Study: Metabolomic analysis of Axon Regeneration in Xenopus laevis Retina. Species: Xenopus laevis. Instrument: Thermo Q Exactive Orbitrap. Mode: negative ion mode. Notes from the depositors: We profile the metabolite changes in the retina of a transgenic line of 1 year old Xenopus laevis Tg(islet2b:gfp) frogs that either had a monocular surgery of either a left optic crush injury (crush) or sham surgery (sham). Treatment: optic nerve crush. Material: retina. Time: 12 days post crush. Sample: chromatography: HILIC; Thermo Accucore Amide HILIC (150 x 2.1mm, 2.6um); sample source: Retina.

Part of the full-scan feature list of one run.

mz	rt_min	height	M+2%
132.922	14.60	5.9e4	-
132.899	14.60	5.6e4	-
382.164	14.60	4.9e4	-
125.899	14.60	4.1e4	-
137.891	14.60	4.1e4	-
232.109	14.60	3.9e4	-
215.138	14.60	3.1e4	-
260.141	14.60	3.0e4	-
228.994	14.60	2.7e4	-
174.839	14.60	2.3e4	-
188.897	14.60	2.3e4	-
172.093	14.60	2.3e4	-
252.109	14.60	2.3e4	-
280.070	14.60	2.1e4	-
182.022	14.60	2.1e4	-
423.207	14.60	2.1e4	-
136.861	14.60	1.9e4	-
278.073	14.60	1.8e4	-
118.000	14.60	1.5e4	-
197.038	14.60	1.5e4	-
173.094	14.60	1.2e4	-
164.899	14.60	1.1e4	-
115.003	14.60	1.0e4	-
172.027	14.60	9.9e3	-
172.090	14.61	4.8e4	-
126.935	14.61	2.0e4	-
182.988	14.61	1.9e4	-
105.959	14.61	1.7e4	-
128.932	14.61	1.4e4	-
172.110	14.61	1.2e4	-
235.083	14.74	4.0e5	-
80.974	14.74	3.9e5	-
286.081	14.74	3.6e5	-
381.160	14.74	2.7e5	33
116.927	14.74	1.8e5	-
135.894	14.74	1.7e5	31
173.084	14.74	1.2e5	-
307.990	14.74	1.1e5	34
231.071	14.74	1.0e5	5
391.189	14.74	9.1e4	-
167.836	14.74	8.6e4	-
250.112	14.74	7.9e4	-
132.899	14.74	7.6e4	-
132.922	14.74	6.9e4	-
155.865	14.74	6.7e4	-
236.096	14.74	6.3e4	28
222.080	14.74	6.2e4	31
148.006	14.74	6.0e4	-
318.019	14.74	4.0e4	-
142.928	14.74	3.9e4	-
298.943	14.74	3.7e4	-
158.938	14.74	3.6e4	-
246.125	14.74	3.2e4	-
166.915	14.74	3.2e4	-
188.897	14.74	3.1e4	-
206.012	14.74	3.0e4	-
298.096	14.74	3.0e4	-
293.089	14.74	2.7e4	-
209.061	14.74	2.5e4	-
280.070	14.74	2.4e4	-
157.900	14.74	2.4e4	-
172.842	14.74	2.3e4	-
110.999	14.74	2.2e4	-
162.902	14.74	2.1e4	-
423.207	14.74	2.1e4	29
105.959	14.74	2.0e4	-
270.065	14.74	2.0e4	-
118.004	14.74	2.0e4	-
278.073	14.74	1.9e4	-
265.148	14.74	1.8e4	-
190.894	14.74	1.8e4	-
248.973	14.74	1.8e4	-
594.322	14.74	1.7e4	-
171.830	14.74	1.7e4	-
135.019	14.74	1.6e4	-
484.264	14.74	1.5e4	-
240.005	14.74	1.5e4	-
432.097	14.74	1.5e4	-
438.243	14.74	1.5e4	-
498.280	14.74	1.4e4	-
164.899	14.74	1.4e4	-
138.889	14.74	1.3e4	-
409.192	14.74	1.2e4	-
395.176	14.74	1.2e4	-
121.003	14.74	1.2e4	-
223.002	14.74	1.2e4	-
249.099	14.74	1.2e4	-
277.131	14.74	1.1e4	-
190.957	14.74	1.1e4	-
257.047	14.74	1.1e4	-
186.103	14.75	2.5e5	-
214.135	14.75	2.5e5	-
115.920	14.75	2.2e5	-
200.119	14.75	2.2e5	-
145.923	14.75	8.4e4	-
169.833	14.75	6.6e4	-
345.183	14.75	6.3e4	-
135.970	14.75	3.3e4	-
116.920	14.75	2.8e4	-
171.831	14.75	2.7e4	-
174.839	14.75	2.5e4	-
117.928	14.75	2.0e4	-
107.993	14.75	1.9e4	-
284.081	14.75	1.7e4	-
197.038	14.75	1.7e4	-
102.956	14.75	1.4e4	-
154.868	14.75	1.3e4	-
300.031	14.75	1.3e4	-
219.090	14.75	1.2e4	-
328.128	14.75	1.2e4	-
131.035	14.75	1.1e4	-
433.236	14.75	1.1e4	-
287.151	14.75	1.1e4	-
157.862	14.75	1.1e4	-
156.996	14.75	1.0e4	-
134.864	14.79	1.4e5	-
146.965	14.79	1.8e4	-
199.035	14.79	1.6e4	-
422.230	14.79	1.2e4	-
118.930	14.79	1.0e4	-
84.950	14.81	3.3e5	-
153.868	14.81	9.0e4	-
94.989	14.81	6.2e4	-
128.959	14.81	5.3e4	-
92.927	14.81	5.0e4	-
116.003	14.81	4.6e4	-
107.993	14.81	3.8e4	-
94.924	14.81	3.2e4	-
118.000	14.81	3.1e4	-
182.022	14.81	2.6e4	-
129.975	14.81	2.4e4	-
70.945	14.81	2.4e4	-
88.003	14.81	2.4e4	-
136.861	14.81	2.3e4	-
168.912	14.81	2.0e4	-
96.986	14.81	2.0e4	-
169.834	14.81	1.7e4	-
137.008	14.81	1.7e4	-
72.942	14.81	1.6e4	-
211.973	14.81	1.5e4	-
89.023	14.81	1.5e4	-
144.034	14.81	1.1e4	-
146.031	14.81	1.0e4	-
214.135	14.84	1.9e5	-
160.841	14.84	4.5e4	-
137.891	14.84	3.5e4	-
156.056	14.84	3.4e4	-
208.059	14.84	1.3e4	-
138.859	14.84	1.1e4	-
125.898	14.86	4.3e4	-
221.852	14.86	3.2e4	-
135.970	14.86	3.2e4	-
164.835	14.86	1.9e4	-
197.802	14.86	1.7e4	-
221.852	14.91	1.7e5	-
219.855	14.91	1.6e5	-
84.950	14.91	1.5e5	-
162.838	14.91	9.8e4	30
92.006	14.91	8.6e4	-
119.034	14.91	8.6e4	-
136.862	14.91	6.3e4	-
94.989	14.91	5.9e4	-
107.993	14.91	5.2e4	-
92.927	14.91	5.0e4	-
102.956	14.91	4.3e4	-
94.924	14.91	2.9e4	-
411.653	14.91	2.4e4	-
96.986	14.91	2.0e4	-
177.844	14.91	1.9e4	-
170.944	14.91	1.3e4	-
137.008	14.91	1.3e4	-
217.860	14.91	1.2e4	-
89.023	14.91	1.1e4	-
256.994	14.91	9.8e3	-
167.931	14.91	9.8e3	-
193.815	14.93	2.9e5	-
132.867	14.93	2.3e5	-
123.901	14.93	1.6e5	-
134.864	14.93	1.2e5	-
205.839	14.93	1.2e5	-
207.836	14.93	1.2e5	-
160.841	14.93	1.2e5	-
257.819	14.93	1.1e5	-
255.822	14.93	1.0e5	-
134.865	14.93	9.1e4	-
441.681	14.93	8.6e4	-
439.684	14.93	8.3e4	-
125.899	14.93	6.9e4	-
189.921	14.93	5.9e4	-
179.892	14.93	5.1e4	-
169.863	14.93	4.5e4	-
223.849	14.93	4.5e4	-
421.227	14.93	4.4e4	-
437.687	14.93	4.1e4	-
180.972	14.93	4.1e4	-
209.833	14.93	3.9e4	-
220.814	14.93	3.8e4	-
218.817	14.93	3.6e4	-
155.873	14.93	3.3e4	-
129.975	14.93	3.1e4	-
127.000	14.93	3.1e4	-
259.816	14.93	3.1e4	-
132.922	14.93	2.9e4	-
119.946	14.93	2.5e4	-
171.860	14.93	2.5e4	-
140.912	14.93	2.3e4	-
172.084	14.93	2.3e4	-
248.960	14.93	2.1e4	-
99.925	14.93	2.1e4	-
105.959	14.93	2.0e4	-
127.896	14.93	1.9e4	-
161.841	14.93	1.8e4	-
142.909	14.93	1.8e4	-
469.713	14.93	1.7e4	-
159.844	14.93	1.7e4	-
146.907	14.93	1.6e4	-
181.889	14.93	1.5e4	-
114.935	14.93	1.5e4	-
131.915	14.93	1.3e4	-
222.811	14.93	1.2e4	-
179.841	14.93	1.1e4	-
